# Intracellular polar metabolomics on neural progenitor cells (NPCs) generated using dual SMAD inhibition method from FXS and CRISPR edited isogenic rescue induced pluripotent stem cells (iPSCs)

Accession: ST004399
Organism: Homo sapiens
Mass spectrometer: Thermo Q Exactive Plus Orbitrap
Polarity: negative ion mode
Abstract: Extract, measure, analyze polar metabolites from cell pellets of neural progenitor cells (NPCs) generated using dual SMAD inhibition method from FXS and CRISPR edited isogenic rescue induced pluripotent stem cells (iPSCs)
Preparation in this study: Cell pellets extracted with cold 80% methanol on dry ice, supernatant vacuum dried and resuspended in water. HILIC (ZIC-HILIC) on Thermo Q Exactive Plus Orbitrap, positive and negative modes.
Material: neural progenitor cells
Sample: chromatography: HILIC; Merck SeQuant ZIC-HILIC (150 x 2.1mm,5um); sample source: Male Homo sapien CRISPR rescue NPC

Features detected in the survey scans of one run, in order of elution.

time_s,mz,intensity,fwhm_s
12,172.051,7.8e4,9
12,139.039,7.7e4,40
14,220.084,8.5e4,10
15,115.029,1.2e5,13
17,147.030,2.1e5,7
17,201.089,1.3e5,13
17,149.035,1.2e5,26
17,115.014,1.2e5,16
17,147.055,1.2e5,107
17,100.003,1.1e5,19
17,84.019,1.1e5,6
17,119.043,9.7e4,9
17,146.046,8.9e4,10
17,187.081,8.8e4,10
17,180.077,8.5e4,13
17,164.057,8.3e4,7
17,187.098,8.2e4,7
17,163.050,8.0e4,6
18,109.003,6.2e5,299
19,76.987,1.5e5,7
25,218.104,9.4e4,6
27,76.003,4.5e5,9
27,100.998,2.1e5,7
27,115.014,1.2e5,9
27,84.019,9.8e4,9
27,73.016,9.0e4,33
27,154.061,8.7e4,10
27,135.038,8.2e4,33
27,124.014,7.5e4,16
27,127.003,7.4e4,19
28,83.032,7.9e4,7
31,109.028,1.0e5,82
31,152.038,7.6e4,10
32,131.034,7.2e5,9
32,144.019,8.2e4,10
35,171.077,7.5e4,51
38,121.028,1.4e5,9
41,92.032,1.1e5,20
41,218.104,1.1e5,38
41,154.061,1.0e5,10
